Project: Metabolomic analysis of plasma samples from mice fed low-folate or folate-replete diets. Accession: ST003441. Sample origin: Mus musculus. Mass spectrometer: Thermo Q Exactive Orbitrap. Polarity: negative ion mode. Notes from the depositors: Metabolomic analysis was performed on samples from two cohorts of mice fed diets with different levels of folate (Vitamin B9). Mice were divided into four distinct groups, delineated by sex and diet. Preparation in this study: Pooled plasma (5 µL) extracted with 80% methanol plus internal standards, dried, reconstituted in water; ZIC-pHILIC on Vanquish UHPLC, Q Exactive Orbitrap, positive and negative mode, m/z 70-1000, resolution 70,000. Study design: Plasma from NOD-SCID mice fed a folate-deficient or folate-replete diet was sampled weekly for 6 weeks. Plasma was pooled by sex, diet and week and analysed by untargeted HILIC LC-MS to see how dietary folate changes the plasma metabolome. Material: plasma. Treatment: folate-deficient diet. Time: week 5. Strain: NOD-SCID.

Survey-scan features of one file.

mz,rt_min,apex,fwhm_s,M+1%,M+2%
146.966,6.01,2.3e5,8,-,-
161.885,6.01,7.0e4,16,-,-
270.102,6.01,5.0e4,8,-,-
280.904,6.01,4.4e4,19,-,-
94.069,6.01,4.4e4,7,-,-
160.098,6.01,4.4e4,7,-,-
673.486,6.01,3.6e4,16,-,-
159.887,6.03,1.4e5,12,-,-
90.031,6.03,3.9e4,9,-,-
116.960,6.03,3.6e4,20,-,-
132.868,6.05,4.5e5,9,-,-
125.900,6.05,2.3e5,12,-,-
235.954,6.05,1.7e5,14,-,-
313.932,6.05,9.1e4,12,-,-
324.074,6.05,7.2e4,13,-,-
154.088,6.05,5.0e4,108,-,-
156.103,6.05,3.7e4,23,-,-
130.083,6.07,1.4e5,19,-,-
248.060,6.07,1.2e5,20,-,-
150.921,6.07,8.6e4,16,-,-
130.048,6.07,5.2e4,9,-,-
330.070,6.09,9.7e4,18,-,-
269.126,6.09,4.7e4,17,-,-
235.122,6.09,4.2e4,21,-,-
114.020,6.09,3.6e4,28,-,-
114.937,6.11,3.8e5,143,-,-
130.092,6.11,1.2e5,22,-,-
130.127,6.11,7.1e4,13,-,-
269.213,6.11,4.7e4,19,-,-
137.099,6.11,4.0e4,8,-,-
152.003,6.13,2.9e5,16,-,-
130.093,6.13,1.5e5,15,-,-
130.084,6.13,1.5e5,12,-,-
235.040,6.13,8.0e4,15,-,-
263.078,6.13,5.3e4,16,-,-
304.053,6.13,5.1e4,8,-,-
334.028,6.13,4.9e4,9,-,-
125.900,6.15,2.6e5,14,-,-
478.163,6.15,9.8e4,21,-,-
181.037,6.15,8.6e4,19,-,-
406.135,6.15,7.9e4,11,-,-
122.073,6.15,7.1e4,21,-,-
130.049,6.15,6.3e4,14,-,-
130.094,6.15,5.5e4,11,-,-
166.062,6.15,5.0e4,28,-,-
94.069,6.15,4.1e4,8,-,-
289.056,6.17,2.4e5,15,11,-
267.068,6.17,1.0e5,18,-,-
132.092,6.17,7.9e4,21,-,-
868.982,6.17,4.4e4,9,-,-
157.014,6.17,4.3e4,20,-,-
130.932,6.17,4.1e4,26,-,-
98.397,6.17,3.9e4,27,-,-
329.049,6.17,3.7e4,13,-,-
148.044,6.19,5.0e5,4,-,-
116.036,6.19,1.6e5,16,-,-
347.147,6.19,5.5e4,18,-,-
215.067,6.19,5.1e4,21,-,-
159.030,6.19,5.1e4,15,-,-
219.078,6.19,5.0e4,15,-,-
672.472,6.19,4.1e4,11,-,-
351.057,6.19,3.9e4,7,-,-
557.139,6.19,3.7e4,7,-,-
110.073,6.19,3.6e4,19,-,-
88.041,6.19,3.5e4,21,-,-
116.072,6.21,4.3e5,15,-,-
173.010,6.21,1.9e5,27,-,-
168.051,6.21,1.7e5,385,-,-
169.018,6.21,1.7e5,12,-,-
230.115,6.21,1.3e5,19,-,-
178.073,6.21,1.3e5,16,-,-
535.155,6.21,5.5e4,13,-,-
182.083,6.21,4.1e4,13,-,-
225.008,6.21,4.0e4,14,-,-
130.096,6.21,4.0e4,15,-,-
295.229,6.21,3.7e4,19,-,-
206.972,6.23,8.9e4,13,-,-
268.071,6.23,8.2e4,16,-,-
365.092,6.23,5.6e4,14,-,-
231.099,6.23,5.6e4,23,-,-
134.049,6.25,2.7e5,5,-,-
154.063,6.25,8.9e4,19,-,-
250.146,6.25,7.8e4,141,-,-
543.141,6.25,5.6e4,11,-,-
165.093,6.27,1.0e5,157,-,-
239.060,6.27,1.0e5,19,-,-
217.053,6.27,7.5e4,12,-,-
94.069,6.27,3.8e4,40,-,-
493.146,6.29,1.2e5,12,-,-
236.060,6.29,4.8e4,15,-,-
86.025,6.29,3.8e4,22,-,-
217.084,6.31,1.9e5,17,-,-
320.162,6.31,1.7e5,13,22,-
449.026,6.31,1.3e5,19,-,-
396.117,6.31,1.1e5,12,-,-
294.180,6.31,1.0e5,69,-,-
239.093,6.31,6.1e4,60,-,-
133.051,6.31,5.3e4,15,-,-
84.009,6.31,3.9e4,13,-,-
225.077,6.31,3.6e4,10,-,-
161.046,6.32,3.3e5,20,-,-
225.088,6.32,1.0e5,15,-,-
185.155,6.32,6.5e4,172,-,-
74.025,6.32,6.5e4,18,-,-
221.183,6.32,5.1e4,17,-,-
219.172,6.32,4.9e4,21,-,-
348.954,6.32,4.8e4,24,-,-
96.009,6.32,4.7e4,69,-,-
181.088,6.32,4.1e4,23,-,-
243.136,6.32,3.8e4,16,-,-
418.100,6.32,3.7e4,6,-,-
188.037,6.32,3.5e4,9,-,-
289.141,6.34,4.7e5,17,16,-
215.838,6.34,2.0e5,14,-,-
223.009,6.34,1.1e5,15,-,-
217.836,6.34,9.9e4,14,-,-
152.036,6.34,7.2e4,156,-,-
128.072,6.34,6.2e4,38,-,-
131.010,6.34,5.6e4,12,-,-
295.771,6.34,5.4e4,9,-,-
725.516,6.34,5.3e4,69,-,-
425.113,6.34,5.2e4,16,-,-
180.034,6.34,4.6e4,17,-,-
96.985,6.34,4.5e4,50,-,-
767.549,6.34,4.4e4,34,-,-
194.119,6.34,3.9e4,20,-,-
146.062,6.34,3.6e4,6,-,-
222.013,6.34,3.6e4,8,-,-
98.509,6.34,3.5e4,13,-,-
126.905,6.36,3.9e5,10,-,-
857.526,6.36,2.4e5,30,-,-
224.804,6.36,2.1e5,13,-,-
226.802,6.36,1.3e5,13,-,-
203.008,6.36,1.1e5,15,-,-
300.987,6.36,1.1e5,10,-,-
176.057,6.36,9.6e4,14,-,-
466.309,6.36,9.3e4,48,-,-
279.060,6.36,8.1e4,14,-,-
242.104,6.36,5.5e4,148,-,-
337.143,6.36,4.6e4,25,-,-
834.527,6.36,4.6e4,27,-,-
419.012,6.36,4.5e4,88,-,-
225.934,6.36,4.4e4,12,-,-
746.515,6.36,4.3e4,34,-,-
263.141,6.36,4.2e4,7,-,-
226.109,6.36,4.1e4,42,-,-
186.116,6.36,4.1e4,14,-,-
380.131,6.36,3.7e4,14,-,-
197.959,6.36,3.7e4,47,-,-
126.056,6.36,3.6e4,21,-,-
203.065,6.36,3.5e4,13,-,-
354.108,6.38,4.4e5,15,21,-
194.906,6.38,2.1e5,35,-,-
960.653,6.38,1.8e5,16,-,-
322.010,6.38,1.7e5,28,-,-
241.039,6.38,1.5e5,35,-,-
162.078,6.38,1.2e5,14,-,-
374.117,6.38,1.2e5,17,-,-
203.159,6.38,1.2e5,14,-,-
220.147,6.38,1.1e5,167,-,-
883.541,6.38,9.9e4,28,-,-
150.018,6.38,9.3e4,17,-,-
186.056,6.38,8.5e4,16,-,-
129.033,6.38,7.9e4,13,-,-
203.068,6.38,7.5e4,15,-,-
379.979,6.38,6.8e4,19,-,-
282.110,6.38,6.8e4,24,-,-
989.687,6.38,6.7e4,10,-,-
330.001,6.38,6.2e4,21,-,-
376.090,6.38,5.8e4,13,-,-
277.145,6.38,5.6e4,55,-,-
349.008,6.38,5.4e4,9,-,-
335.903,6.38,5.2e4,22,-,-
257.079,6.38,5.0e4,9,-,-
738.512,6.38,4.8e4,26,-,-
280.087,6.38,4.4e4,22,-,-
909.555,6.38,4.2e4,26,-,-
860.543,6.38,4.1e4,23,-,-
435.142,6.38,4.0e4,9,-,-
672.473,6.38,3.6e4,13,-,-
235.073,6.38,3.6e4,15,-,-
330.998,6.40,2.0e5,20,-,-
451.138,6.40,9.9e4,22,-,-
656.232,6.40,8.4e4,13,-,-
762.514,6.40,7.2e4,22,-,-
211.098,6.40,6.6e4,70,-,-
292.016,6.40,6.6e4,15,-,-
984.651,6.40,6.3e4,17,-,-
408.975,6.40,6.0e4,12,-,-
216.969,6.40,5.6e4,17,-,-
173.082,6.40,4.7e4,22,-,-
429.375,6.40,4.1e4,6,-,-
236.950,6.40,3.8e4,5,-,-
750.551,6.40,3.6e4,14,-,-
308.015,6.40,3.5e4,10,-,-
142.067,6.42,5.1e5,15,-,-
465.306,6.42,3.4e5,44,-,-
204.081,6.42,3.2e5,16,-,-
445.130,6.42,2.3e5,15,29,-
403.045,6.42,1.3e5,14,-,-
